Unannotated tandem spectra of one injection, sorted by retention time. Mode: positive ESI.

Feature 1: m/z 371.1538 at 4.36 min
m/z: 105.0716 y: 95
m/z: 135.0809 y: 95
m/z: 137.0954 y: 84
m/z: 158.1085 y: 93
m/z: 185.1257 y: 82
m/z: 223.1402 y: 95
m/z: 227.1093 y: 98
m/z: 248.1409 y: 100
m/z: 249.1951 y: 80
m/z: 267.9260 y: 89
m/z: 274.1821 y: 86
m/z: 291.1897 y: 89
m/z: 336.0333 y: 86
m/z: 355.1843 y: 100

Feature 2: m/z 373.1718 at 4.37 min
m/z: 107.0838 y: 56
m/z: 163.0828 y: 63
m/z: 182.7888 y: 61
m/z: 227.1038 y: 94
m/z: 257.1212 y: 61
m/z: 289.1428 y: 100
m/z: 289.1901 y: 57
m/z: 291.1924 y: 98
m/z: 294.9634 y: 72
m/z: 327.1582 y: 67
m/z: 329.1644 y: 67
m/z: 342.2213 y: 59
m/z: 355.1880 y: 59
m/z: 371.1781 y: 70

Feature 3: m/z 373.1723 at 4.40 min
m/z: 86.0804 y: 36
m/z: 162.0376 y: 36
m/z: 178.0640 y: 38
m/z: 181.0865 y: 35
m/z: 227.1001 y: 100
m/z: 250.9000 y: 30
m/z: 288.1420 y: 34
m/z: 289.1499 y: 45
m/z: 302.9126 y: 29
m/z: 330.1761 y: 35
m/z: 331.2231 y: 31
m/z: 339.2537 y: 32
m/z: 357.2051 y: 42
m/z: 371.1817 y: 47

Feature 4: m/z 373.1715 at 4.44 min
m/z: 135.0856 y: 31
m/z: 148.0473 y: 30
m/z: 163.1237 y: 36
m/z: 181.0806 y: 47
m/z: 197.1304 y: 38
m/z: 207.1371 y: 31
m/z: 227.1016 y: 74
m/z: 229.1209 y: 46
m/z: 233.1150 y: 100
m/z: 247.1313 y: 31
m/z: 249.1394 y: 30
m/z: 315.1683 y: 33
m/z: 327.1590 y: 45
m/z: 371.2209 y: 40

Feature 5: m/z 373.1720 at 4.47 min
m/z: 123.0439 y: 30
m/z: 147.0466 y: 31
m/z: 175.0452 y: 30
m/z: 179.0877 y: 29
m/z: 194.0834 y: 33
m/z: 230.1818 y: 34
m/z: 233.1094 y: 50
m/z: 242.1260 y: 34
m/z: 269.0604 y: 31
m/z: 302.3485 y: 32
m/z: 309.1880 y: 33
m/z: 326.8299 y: 33
m/z: 327.1498 y: 100
m/z: 371.1829 y: 48

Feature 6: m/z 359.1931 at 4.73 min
m/z: 99.0308 y: 20
m/z: 143.0525 y: 20
m/z: 147.0878 y: 20
m/z: 148.1078 y: 20
m/z: 153.0711 y: 33
m/z: 171.1141 y: 20
m/z: 189.1265 y: 20
m/z: 206.0647 y: 23
m/z: 273.1522 y: 20
m/z: 274.1692 y: 20
m/z: 323.0968 y: 22
m/z: 341.2076 y: 21
m/z: 357.1377 y: 26
m/z: 357.2048 y: 100

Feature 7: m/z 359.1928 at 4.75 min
m/z: 105.0757 y: 20
m/z: 137.0418 y: 24
m/z: 139.0732 y: 17
m/z: 193.1586 y: 20
m/z: 215.1560 y: 18
m/z: 223.1115 y: 19
m/z: 227.1823 y: 18
m/z: 236.9806 y: 19
m/z: 263.1441 y: 18
m/z: 273.1421 y: 19
m/z: 306.2460 y: 18
m/z: 313.1803 y: 17
m/z: 357.1341 y: 21
m/z: 357.2035 y: 100

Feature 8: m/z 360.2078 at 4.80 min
m/z: 115.0352 y: 44
m/z: 121.0679 y: 49
m/z: 147.0056 y: 51
m/z: 158.9635 y: 41
m/z: 163.0534 y: 47
m/z: 171.1181 y: 66
m/z: 180.0796 y: 42
m/z: 225.0941 y: 48
m/z: 260.1449 y: 66
m/z: 287.1281 y: 56
m/z: 328.2098 y: 55
m/z: 329.2135 y: 60
m/z: 344.2326 y: 65
m/z: 358.2092 y: 100

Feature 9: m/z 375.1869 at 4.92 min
m/z: 164.1073 y: 100
m/z: 165.1105 y: 19
m/z: 181.0859 y: 27
m/z: 205.1320 y: 15
m/z: 275.1157 y: 15
m/z: 279.9114 y: 17
m/z: 287.1240 y: 37
m/z: 288.1320 y: 16
m/z: 289.1373 y: 22
m/z: 299.1611 y: 17
m/z: 346.2388 y: 36
m/z: 359.2178 y: 16
m/z: 373.2000 y: 66
m/z: 373.2676 y: 19

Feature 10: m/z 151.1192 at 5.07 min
m/z: 88.0894 y: 16
m/z: 105.0676 y: 19
m/z: 106.0652 y: 14
m/z: 109.0986 y: 15
m/z: 115.9997 y: 17
m/z: 120.0782 y: 16
m/z: 122.0991 y: 20
m/z: 132.0002 y: 14
m/z: 134.0984 y: 56
m/z: 134.1208 y: 15
m/z: 135.1034 y: 100
m/z: 135.1272 y: 24

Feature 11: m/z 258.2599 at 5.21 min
m/z: 140.1382 y: 54
m/z: 148.0448 y: 79
m/z: 179.9622 y: 100
m/z: 182.0715 y: 77
m/z: 196.9152 y: 70
m/z: 197.0995 y: 54
m/z: 197.1414 y: 64
m/z: 205.0150 y: 54
m/z: 214.1010 y: 62
m/z: 216.8550 y: 54
m/z: 225.0972 y: 72
m/z: 235.1284 y: 77
m/z: 256.1175 y: 66
m/z: 256.2998 y: 67

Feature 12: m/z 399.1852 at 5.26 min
m/z: 135.0833 y: 100
m/z: 149.0608 y: 78
m/z: 218.9520 y: 61
m/z: 235.1285 y: 57
m/z: 267.1364 y: 78
m/z: 275.1261 y: 82
m/z: 301.2118 y: 60
m/z: 336.2487 y: 64
m/z: 338.1302 y: 67
m/z: 357.1056 y: 58
m/z: 358.2306 y: 58
m/z: 363.2487 y: 69
m/z: 367.2296 y: 67
m/z: 397.2035 y: 73

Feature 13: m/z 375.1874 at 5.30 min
m/z: 181.0844 y: 29
m/z: 184.9957 y: 16
m/z: 228.1489 y: 15
m/z: 249.1111 y: 26
m/z: 289.1355 y: 19
m/z: 319.1853 y: 16
m/z: 329.1731 y: 100
m/z: 330.1747 y: 24
m/z: 331.1821 y: 20
m/z: 357.2047 y: 17
m/z: 359.2153 y: 20
m/z: 373.1487 y: 16
m/z: 373.2021 y: 25
m/z: 373.2328 y: 24

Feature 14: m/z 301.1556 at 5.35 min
m/z: 133.1019 y: 24
m/z: 144.0870 y: 22
m/z: 157.1020 y: 24
m/z: 161.9947 y: 28
m/z: 162.9752 y: 25
m/z: 165.9844 y: 22
m/z: 169.1004 y: 22
m/z: 179.0398 y: 22
m/z: 229.1869 y: 25
m/z: 257.1851 y: 40
m/z: 257.7437 y: 22
m/z: 262.1060 y: 25
m/z: 281.1105 y: 22
m/z: 299.1619 y: 100

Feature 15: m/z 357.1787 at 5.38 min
m/z: 101.0064 y: 68
m/z: 155.0885 y: 68
m/z: 195.1045 y: 80
m/z: 213.0968 y: 100
m/z: 222.9796 y: 72
m/z: 263.9321 y: 68
m/z: 281.0970 y: 68
m/z: 283.1722 y: 77
m/z: 296.0441 y: 85
m/z: 308.2057 y: 71
m/z: 315.1531 y: 68
m/z: 319.2209 y: 75
m/z: 328.0539 y: 68
m/z: 355.1854 y: 98

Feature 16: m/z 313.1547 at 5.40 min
m/z: 101.0024 y: 86
m/z: 105.0308 y: 83
m/z: 122.0989 y: 71
m/z: 149.0607 y: 85
m/z: 158.9627 y: 100
m/z: 179.1676 y: 71
m/z: 207.2113 y: 95
m/z: 211.1129 y: 78
m/z: 225.1716 y: 86
m/z: 258.7188 y: 91
m/z: 275.0920 y: 80
m/z: 283.1823 y: 81
m/z: 289.0310 y: 76
m/z: 304.9938 y: 80

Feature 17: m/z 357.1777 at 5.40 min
m/z: 136.1233 y: 84
m/z: 167.0858 y: 81
m/z: 169.1029 y: 58
m/z: 239.0893 y: 55
m/z: 245.1756 y: 55
m/z: 246.9201 y: 61
m/z: 271.1039 y: 56
m/z: 297.1954 y: 60
m/z: 301.1735 y: 82
m/z: 312.2425 y: 55
m/z: 313.0164 y: 64
m/z: 325.2097 y: 56
m/z: 339.0340 y: 64
m/z: 355.1806 y: 100

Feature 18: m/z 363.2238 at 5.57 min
m/z: 139.0825 y: 14
m/z: 145.0977 y: 21
m/z: 151.1496 y: 13
m/z: 153.0905 y: 17
m/z: 159.0780 y: 16
m/z: 163.0751 y: 13
m/z: 165.1216 y: 18
m/z: 197.1188 y: 16
m/z: 280.2004 y: 14
m/z: 293.2062 y: 15
m/z: 299.1950 y: 14
m/z: 300.2039 y: 14
m/z: 317.2226 y: 18
m/z: 361.2326 y: 100

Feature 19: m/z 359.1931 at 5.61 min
m/z: 91.0512 y: 13
m/z: 118.0660 y: 13
m/z: 119.0864 y: 16
m/z: 133.0653 y: 15
m/z: 133.0998 y: 13
m/z: 139.0664 y: 13
m/z: 161.1326 y: 13
m/z: 201.1254 y: 13
m/z: 230.0585 y: 13
m/z: 287.1317 y: 23
m/z: 319.2194 y: 12
m/z: 343.2321 y: 14
m/z: 357.1432 y: 22
m/z: 357.2055 y: 100

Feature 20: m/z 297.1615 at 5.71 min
m/z: 91.0509 y: 80
m/z: 126.0657 y: 80
m/z: 147.0787 y: 78
m/z: 151.1152 y: 77
m/z: 160.9933 y: 100
m/z: 167.0908 y: 87
m/z: 197.9716 y: 80
m/z: 221.1946 y: 88
m/z: 235.1524 y: 73
m/z: 239.1630 y: 87
m/z: 247.1169 y: 88
m/z: 254.0294 y: 78
m/z: 258.2784 y: 82
m/z: 275.0819 y: 95

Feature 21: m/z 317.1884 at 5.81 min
m/z: 96.9333 y: 14
m/z: 125.0589 y: 20
m/z: 129.0710 y: 15
m/z: 145.0996 y: 17
m/z: 167.0730 y: 20
m/z: 199.1128 y: 13
m/z: 208.1103 y: 13
m/z: 221.1164 y: 18
m/z: 247.1297 y: 15
m/z: 249.1480 y: 14
m/z: 257.9898 y: 15
m/z: 315.0827 y: 13
m/z: 315.2240 y: 100
m/z: 315.3087 y: 13

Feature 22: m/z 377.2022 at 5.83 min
m/z: 124.0922 y: 26
m/z: 235.1405 y: 28
m/z: 237.1921 y: 29
m/z: 239.1245 y: 34
m/z: 267.1795 y: 39
m/z: 285.2385 y: 26
m/z: 289.1429 y: 87
m/z: 303.1603 y: 29
m/z: 321.2057 y: 26
m/z: 329.1697 y: 50
m/z: 329.1961 y: 32
m/z: 334.1468 y: 27
m/z: 359.2188 y: 30
m/z: 375.2131 y: 100

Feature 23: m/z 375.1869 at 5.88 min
m/z: 151.0785 y: 27
m/z: 165.0550 y: 28
m/z: 166.9622 y: 34
m/z: 167.1087 y: 28
m/z: 189.0909 y: 39
m/z: 209.1717 y: 25
m/z: 241.1268 y: 40
m/z: 249.1139 y: 37
m/z: 259.1326 y: 32
m/z: 287.1231 y: 100
m/z: 288.1325 y: 54
m/z: 289.1440 y: 96
m/z: 357.2401 y: 27
m/z: 373.1886 y: 35

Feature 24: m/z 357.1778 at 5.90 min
m/z: 93.0686 y: 74
m/z: 164.7919 y: 71
m/z: 175.1082 y: 61
m/z: 177.1252 y: 78
m/z: 191.1562 y: 61
m/z: 223.1429 y: 62
m/z: 227.0651 y: 61
m/z: 255.1754 y: 65
m/z: 275.1936 y: 100
m/z: 277.2110 y: 64
m/z: 281.1802 y: 65
m/z: 320.2237 y: 64
m/z: 332.3014 y: 71
m/z: 344.3736 y: 72

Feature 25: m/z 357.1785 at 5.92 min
m/z: 129.0678 y: 62
m/z: 145.1013 y: 93
m/z: 147.1165 y: 55
m/z: 159.1333 y: 60
m/z: 177.1308 y: 55
m/z: 191.1442 y: 69
m/z: 197.0965 y: 55
m/z: 232.1783 y: 61
m/z: 254.9024 y: 74
m/z: 275.2061 y: 100
m/z: 313.1960 y: 54
m/z: 315.1573 y: 62
m/z: 354.3097 y: 61
m/z: 355.1948 y: 86

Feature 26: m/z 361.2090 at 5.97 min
m/z: 111.0543 y: 18
m/z: 123.1256 y: 19
m/z: 124.1210 y: 18
m/z: 142.0784 y: 33
m/z: 149.0315 y: 21
m/z: 151.0738 y: 46
m/z: 237.1338 y: 19
m/z: 255.1662 y: 19
m/z: 283.1623 y: 18
m/z: 299.2047 y: 43
m/z: 315.1960 y: 29
m/z: 317.1413 y: 19
m/z: 317.2079 y: 31
m/z: 359.2184 y: 100

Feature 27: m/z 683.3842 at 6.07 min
m/z: 165.1140 y: 63
m/z: 178.0589 y: 59
m/z: 196.1007 y: 65
m/z: 226.9584 y: 100
m/z: 251.0388 y: 65
m/z: 279.1525 y: 57
m/z: 315.1933 y: 63
m/z: 316.1996 y: 68
m/z: 346.2336 y: 57
m/z: 347.2635 y: 61
m/z: 403.2463 y: 68
m/z: 426.7429 y: 81
m/z: 517.2927 y: 59
m/z: 597.2670 y: 60

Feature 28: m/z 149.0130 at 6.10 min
m/z: 88.9634 y: 20
m/z: 92.0466 y: 17
m/z: 105.9544 y: 18
m/z: 120.0806 y: 31
m/z: 121.0284 y: 14
m/z: 122.0923 y: 15
m/z: 125.9630 y: 19
m/z: 132.0046 y: 21
m/z: 134.0941 y: 35
m/z: 135.1034 y: 100
m/z: 136.1095 y: 17
m/z: 141.1360 y: 17
m/z: 142.1400 y: 19
m/z: 147.0924 y: 14

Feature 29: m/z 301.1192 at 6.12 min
m/z: 81.9827 y: 43
m/z: 128.0663 y: 34
m/z: 135.0878 y: 42
m/z: 169.0966 y: 36
m/z: 195.1213 y: 33
m/z: 197.9718 y: 53
m/z: 227.2063 y: 36
m/z: 230.0370 y: 36
m/z: 245.0812 y: 64
m/z: 258.2056 y: 39
m/z: 259.2663 y: 35
m/z: 273.1881 y: 40
m/z: 299.1495 y: 34
m/z: 299.1972 y: 100

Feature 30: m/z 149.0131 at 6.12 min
m/z: 106.0656 y: 14
m/z: 118.0658 y: 13
m/z: 118.9842 y: 21
m/z: 121.0887 y: 16
m/z: 134.0975 y: 53
m/z: 134.8682 y: 13
m/z: 135.1040 y: 100
m/z: 136.1109 y: 18

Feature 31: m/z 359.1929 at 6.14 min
m/z: 155.1009 y: 32
m/z: 163.0726 y: 32
m/z: 195.1240 y: 29
m/z: 213.1500 y: 29
m/z: 220.9383 y: 33
m/z: 226.9516 y: 52
m/z: 288.1219 y: 32
m/z: 288.9465 y: 32
m/z: 290.1754 y: 30
m/z: 301.1432 y: 100
m/z: 304.6951 y: 33
m/z: 317.0491 y: 33
m/z: 357.2049 y: 45
m/z: 357.2460 y: 33

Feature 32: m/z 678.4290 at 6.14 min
m/z: 156.9997 y: 57
m/z: 164.9223 y: 46
m/z: 216.9252 y: 48
m/z: 247.2047 y: 90
m/z: 315.1925 y: 85
m/z: 317.1970 y: 48
m/z: 343.2282 y: 48
m/z: 348.2578 y: 52
m/z: 371.1600 y: 50
m/z: 375.2137 y: 56
m/z: 401.2297 y: 100
m/z: 404.2296 y: 48
m/z: 573.3651 y: 49
m/z: 661.4546 y: 90

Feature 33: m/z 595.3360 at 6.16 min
m/z: 147.1189 y: 20
m/z: 170.0200 y: 23
m/z: 239.0616 y: 20
m/z: 297.1988 y: 22
m/z: 299.0676 y: 21
m/z: 301.1311 y: 27
m/z: 305.1340 y: 36
m/z: 315.1914 y: 100
m/z: 316.1909 y: 24
m/z: 317.1082 y: 41
m/z: 317.2475 y: 25
m/z: 318.1198 y: 21
m/z: 331.2218 y: 22
m/z: 353.0824 y: 20

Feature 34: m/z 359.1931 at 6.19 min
m/z: 133.0652 y: 16
m/z: 149.0924 y: 16
m/z: 187.1153 y: 17
m/z: 189.1729 y: 18
m/z: 213.0776 y: 16
m/z: 219.9983 y: 16
m/z: 220.9409 y: 23
m/z: 255.1743 y: 23
m/z: 294.1237 y: 15
m/z: 301.1416 y: 95
m/z: 302.1437 y: 15
m/z: 315.2453 y: 20
m/z: 357.2043 y: 100
m/z: 357.2634 y: 15

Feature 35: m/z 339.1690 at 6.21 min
m/z: 109.1006 y: 16
m/z: 130.0848 y: 18
m/z: 145.1017 y: 14
m/z: 194.1277 y: 14
m/z: 195.0352 y: 14
m/z: 232.1800 y: 17
m/z: 276.2483 y: 16
m/z: 279.1061 y: 13
m/z: 291.1921 y: 19
m/z: 301.1413 y: 100
m/z: 303.1692 y: 14
m/z: 319.2292 y: 31
m/z: 321.2347 y: 14
m/z: 326.9308 y: 14

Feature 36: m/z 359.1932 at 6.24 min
m/z: 135.0831 y: 25
m/z: 150.0972 y: 24
m/z: 151.0665 y: 24
m/z: 153.0611 y: 21
m/z: 157.1019 y: 21
m/z: 159.1107 y: 23
m/z: 175.1479 y: 28
m/z: 269.1877 y: 22
m/z: 297.1810 y: 22
m/z: 297.2195 y: 23
m/z: 301.1383 y: 42
m/z: 315.1956 y: 26
m/z: 337.0734 y: 25
m/z: 357.2015 y: 100

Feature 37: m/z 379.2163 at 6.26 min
m/z: 176.1128 y: 16
m/z: 191.1046 y: 47
m/z: 197.0937 y: 15
m/z: 216.1492 y: 17
m/z: 249.1457 y: 23
m/z: 255.1769 y: 27
m/z: 262.1702 y: 16
m/z: 291.1574 y: 100
m/z: 292.1615 y: 39
m/z: 301.1425 y: 48
m/z: 315.1883 y: 19
m/z: 361.2343 y: 35
m/z: 362.2350 y: 18
m/z: 377.2299 y: 23

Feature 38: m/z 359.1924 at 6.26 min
m/z: 145.1036 y: 15
m/z: 158.9601 y: 15
m/z: 189.0933 y: 17
m/z: 199.1167 y: 14
m/z: 226.9513 y: 23
m/z: 242.9035 y: 21
m/z: 244.1827 y: 15
m/z: 291.9606 y: 16
m/z: 297.1865 y: 19
m/z: 298.2079 y: 18
m/z: 301.1354 y: 21
m/z: 302.1494 y: 16
m/z: 307.6645 y: 14
m/z: 357.2022 y: 100

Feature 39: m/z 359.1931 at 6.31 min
m/z: 99.0585 y: 4
m/z: 124.0812 y: 5
m/z: 128.9663 y: 5
m/z: 161.0542 y: 5
m/z: 164.9199 y: 5
m/z: 210.0507 y: 5
m/z: 220.9307 y: 5
m/z: 315.1641 y: 4
m/z: 315.9593 y: 5
m/z: 320.0500 y: 5
m/z: 333.9615 y: 5
m/z: 338.1229 y: 5
m/z: 344.2341 y: 5
m/z: 357.2042 y: 100

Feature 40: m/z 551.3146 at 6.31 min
m/z: 157.0921 y: 48
m/z: 195.0658 y: 44
m/z: 317.1416 y: 50
m/z: 350.8471 y: 46
m/z: 358.2004 y: 51
m/z: 360.2668 y: 53
m/z: 448.1760 y: 61
m/z: 465.2400 y: 100
m/z: 465.2719 y: 47
m/z: 466.2465 y: 57
m/z: 475.1035 y: 53
m/z: 507.9644 y: 49
m/z: 519.3088 y: 57
m/z: 526.9901 y: 49

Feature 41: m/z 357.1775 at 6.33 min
m/z: 115.0564 y: 79
m/z: 149.0605 y: 100
m/z: 165.0934 y: 84
m/z: 171.1189 y: 66
m/z: 178.0215 y: 72
m/z: 201.0769 y: 75
m/z: 220.9361 y: 84
m/z: 265.1194 y: 78
m/z: 280.2169 y: 85
m/z: 281.2035 y: 78
m/z: 288.9191 y: 70
m/z: 302.1718 y: 64
m/z: 311.1569 y: 73
m/z: 355.1898 y: 66

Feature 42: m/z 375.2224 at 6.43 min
m/z: 127.0774 y: 41
m/z: 151.0737 y: 36
m/z: 187.1069 y: 36
m/z: 191.1385 y: 40
m/z: 215.1734 y: 37
m/z: 249.1132 y: 44
m/z: 260.1542 y: 45
m/z: 261.1853 y: 42
m/z: 273.1385 y: 42
m/z: 287.2005 y: 43
m/z: 315.1643 y: 38
m/z: 327.1571 y: 41
m/z: 357.3004 y: 52
m/z: 373.2306 y: 100

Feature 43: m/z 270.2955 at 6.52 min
m/z: 111.1173 y: 75
m/z: 149.1337 y: 89
m/z: 157.1021 y: 57
m/z: 178.9734 y: 65
m/z: 179.1428 y: 100
m/z: 187.0609 y: 58
m/z: 191.1511 y: 76
m/z: 203.0995 y: 58
m/z: 204.1215 y: 64
m/z: 213.1735 y: 67
m/z: 223.2088 y: 58
m/z: 225.1850 y: 60
m/z: 249.0697 y: 64
m/z: 255.1728 y: 81

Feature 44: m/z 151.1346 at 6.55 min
m/z: 89.9421 y: 15
m/z: 94.0677 y: 20
m/z: 107.0572 y: 13
m/z: 120.0798 y: 30
m/z: 121.0811 y: 15
m/z: 128.9641 y: 12
m/z: 134.0963 y: 37
m/z: 135.1040 y: 100
m/z: 135.1458 y: 13
m/z: 136.1027 y: 31
m/z: 137.9402 y: 12

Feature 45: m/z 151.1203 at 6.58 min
m/z: 100.9605 y: 17
m/z: 105.0594 y: 20
m/z: 115.0545 y: 16
m/z: 120.0814 y: 39
m/z: 121.0833 y: 19
m/z: 132.0014 y: 15
m/z: 133.0905 y: 19
m/z: 134.0965 y: 33
m/z: 135.1032 y: 100
m/z: 135.1341 y: 17
m/z: 136.1067 y: 42
m/z: 148.1102 y: 14
m/z: 149.0244 y: 17

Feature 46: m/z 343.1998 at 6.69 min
m/z: 126.9497 y: 5
m/z: 149.1335 y: 5
m/z: 186.1231 y: 6
m/z: 226.9740 y: 5
m/z: 241.2228 y: 5
m/z: 250.0436 y: 6
m/z: 265.1779 y: 5
m/z: 267.1110 y: 5
m/z: 277.2130 y: 5
m/z: 286.3129 y: 5
m/z: 293.1483 y: 6
m/z: 303.2483 y: 9
m/z: 341.2093 y: 100
m/z: 341.2672 y: 7

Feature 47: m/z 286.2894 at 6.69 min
m/z: 144.1036 y: 51
m/z: 151.1398 y: 59
m/z: 158.1159 y: 58
m/z: 161.1272 y: 50
m/z: 185.1526 y: 68
m/z: 200.1499 y: 53
m/z: 201.1673 y: 78
m/z: 209.1431 y: 51
m/z: 219.1195 y: 55
m/z: 227.1762 y: 53
m/z: 243.2386 y: 59
m/z: 258.1334 y: 72
m/z: 284.2982 y: 88
m/z: 284.3288 y: 100

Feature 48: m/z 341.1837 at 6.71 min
m/z: 129.0769 y: 75
m/z: 147.1189 y: 79
m/z: 188.9457 y: 60
m/z: 201.1448 y: 62
m/z: 215.1005 y: 77
m/z: 227.1823 y: 62
m/z: 231.1344 y: 100
m/z: 237.1521 y: 64
m/z: 261.1533 y: 62
m/z: 265.2136 y: 68
m/z: 272.2418 y: 66
m/z: 277.2151 y: 60
m/z: 302.9819 y: 60
m/z: 339.1952 y: 62

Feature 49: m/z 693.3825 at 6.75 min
m/z: 173.0951 y: 6
m/z: 232.1412 y: 5
m/z: 287.1624 y: 13
m/z: 299.1608 y: 4
m/z: 312.1728 y: 5
m/z: 313.1765 y: 48
m/z: 314.1802 y: 17
m/z: 329.1804 y: 5
m/z: 330.1815 y: 6
m/z: 341.2118 y: 9
m/z: 357.2040 y: 7
m/z: 358.2112 y: 8
m/z: 359.2184 y: 100
m/z: 360.2209 y: 29

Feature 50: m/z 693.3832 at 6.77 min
m/z: 232.1421 y: 5
m/z: 235.1467 y: 4
m/z: 268.0694 y: 4
m/z: 287.1619 y: 5
m/z: 313.1758 y: 30
m/z: 314.1845 y: 6
m/z: 329.1699 y: 9
m/z: 330.1773 y: 6
m/z: 341.2078 y: 14
m/z: 357.2014 y: 17
m/z: 358.2141 y: 6
m/z: 359.2202 y: 100
m/z: 360.2251 y: 23
m/z: 361.2280 y: 9

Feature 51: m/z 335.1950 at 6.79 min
m/z: 223.1365 y: 9
m/z: 233.1538 y: 9
m/z: 234.1598 y: 16
m/z: 235.1309 y: 12
m/z: 235.1602 y: 9
m/z: 247.1374 y: 9
m/z: 247.1683 y: 14
m/z: 275.1617 y: 100
m/z: 275.2032 y: 10
m/z: 276.1641 y: 10
m/z: 315.1955 y: 10
m/z: 317.2102 y: 21
m/z: 318.2151 y: 22
m/z: 333.2393 y: 9

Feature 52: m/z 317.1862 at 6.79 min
m/z: 91.0510 y: 26
m/z: 97.0626 y: 17
m/z: 118.0722 y: 19
m/z: 131.0866 y: 22
m/z: 147.1151 y: 31
m/z: 157.0994 y: 23
m/z: 185.1007 y: 22
m/z: 215.1472 y: 18
m/z: 227.1771 y: 26
m/z: 237.1593 y: 25
m/z: 255.1751 y: 44
m/z: 273.1827 y: 24
m/z: 301.2130 y: 25
m/z: 315.2242 y: 100

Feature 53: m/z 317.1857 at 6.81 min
m/z: 97.0619 y: 40
m/z: 107.0838 y: 42
m/z: 149.0928 y: 53
m/z: 157.1007 y: 46
m/z: 159.1145 y: 78
m/z: 175.1129 y: 68
m/z: 183.1173 y: 40
m/z: 203.1050 y: 37
m/z: 209.1298 y: 83
m/z: 237.1642 y: 48
m/z: 255.1763 y: 91
m/z: 273.1844 y: 87
m/z: 301.2157 y: 41
m/z: 315.2249 y: 100

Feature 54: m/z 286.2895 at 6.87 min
m/z: 105.0676 y: 58
m/z: 111.1131 y: 100
m/z: 140.1170 y: 83
m/z: 144.0984 y: 63
m/z: 179.0026 y: 65
m/z: 195.1130 y: 55
m/z: 196.0730 y: 73
m/z: 207.0969 y: 63
m/z: 215.1707 y: 63
m/z: 220.9287 y: 54
m/z: 229.1031 y: 63
m/z: 241.1427 y: 62
m/z: 249.1732 y: 73
m/z: 268.2946 y: 66

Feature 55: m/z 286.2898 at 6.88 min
m/z: 121.9803 y: 37
m/z: 140.1145 y: 37
m/z: 147.1238 y: 46
m/z: 199.1632 y: 36
m/z: 201.1166 y: 42
m/z: 205.0376 y: 37
m/z: 214.1678 y: 36
m/z: 224.1220 y: 39
m/z: 229.1025 y: 36
m/z: 242.0734 y: 33
m/z: 243.1766 y: 41
m/z: 266.9109 y: 44
m/z: 284.2987 y: 34
m/z: 284.3304 y: 100

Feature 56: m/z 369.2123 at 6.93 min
m/z: 97.0471 y: 59
m/z: 137.0583 y: 56
m/z: 145.1327 y: 65
m/z: 153.0958 y: 62
m/z: 209.1435 y: 56
m/z: 269.1425 y: 61
m/z: 273.1500 y: 65
m/z: 283.2766 y: 74
m/z: 301.0601 y: 63
m/z: 309.2006 y: 56
m/z: 322.0750 y: 61
m/z: 327.0104 y: 73
m/z: 337.2101 y: 100
m/z: 367.1460 y: 62

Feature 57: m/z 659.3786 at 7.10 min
m/z: 151.1104 y: 2
m/z: 162.9861 y: 2
m/z: 257.9191 y: 2
m/z: 341.2086 y: 100
m/z: 342.1363 y: 3
m/z: 342.2111 y: 18
m/z: 343.2231 y: 2
m/z: 345.2378 y: 11
m/z: 657.3591 y: 3

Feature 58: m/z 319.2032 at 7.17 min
m/z: 111.0859 y: 14
m/z: 133.0700 y: 14
m/z: 143.0931 y: 14
m/z: 147.1173 y: 20
m/z: 149.0901 y: 20
m/z: 157.1022 y: 20
m/z: 163.1568 y: 15
m/z: 173.1005 y: 14
m/z: 173.1346 y: 20
m/z: 189.1247 y: 16
m/z: 273.1875 y: 26
m/z: 303.2341 y: 18
m/z: 317.1646 y: 18
m/z: 317.2088 y: 100

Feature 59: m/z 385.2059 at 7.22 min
m/z: 110.0316 y: 7
m/z: 182.0904 y: 8
m/z: 218.1285 y: 13
m/z: 257.1516 y: 14
m/z: 258.1577 y: 7
m/z: 297.1788 y: 9
m/z: 298.1893 y: 20
m/z: 299.1956 y: 7
m/z: 328.1896 y: 7
m/z: 339.1935 y: 100
m/z: 340.1939 y: 34
m/z: 367.2248 y: 28
m/z: 368.2270 y: 21
m/z: 383.2173 y: 14

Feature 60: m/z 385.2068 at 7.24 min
m/z: 177.0871 y: 8
m/z: 217.1159 y: 8
m/z: 257.1552 y: 12
m/z: 258.1556 y: 7
m/z: 287.1708 y: 6
m/z: 288.1654 y: 6
m/z: 310.1861 y: 7
m/z: 311.1985 y: 8
m/z: 313.1782 y: 7
m/z: 327.1925 y: 15
m/z: 339.1942 y: 100
m/z: 340.1969 y: 20
m/z: 367.2259 y: 26
m/z: 368.2267 y: 13

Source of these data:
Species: Cyanobacteria
MS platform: maXis
Preparation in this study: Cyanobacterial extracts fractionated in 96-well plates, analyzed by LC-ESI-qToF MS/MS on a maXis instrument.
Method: LC-ESI-qToF MS/MS, maXis
Data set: Cyanobacteria
Accession: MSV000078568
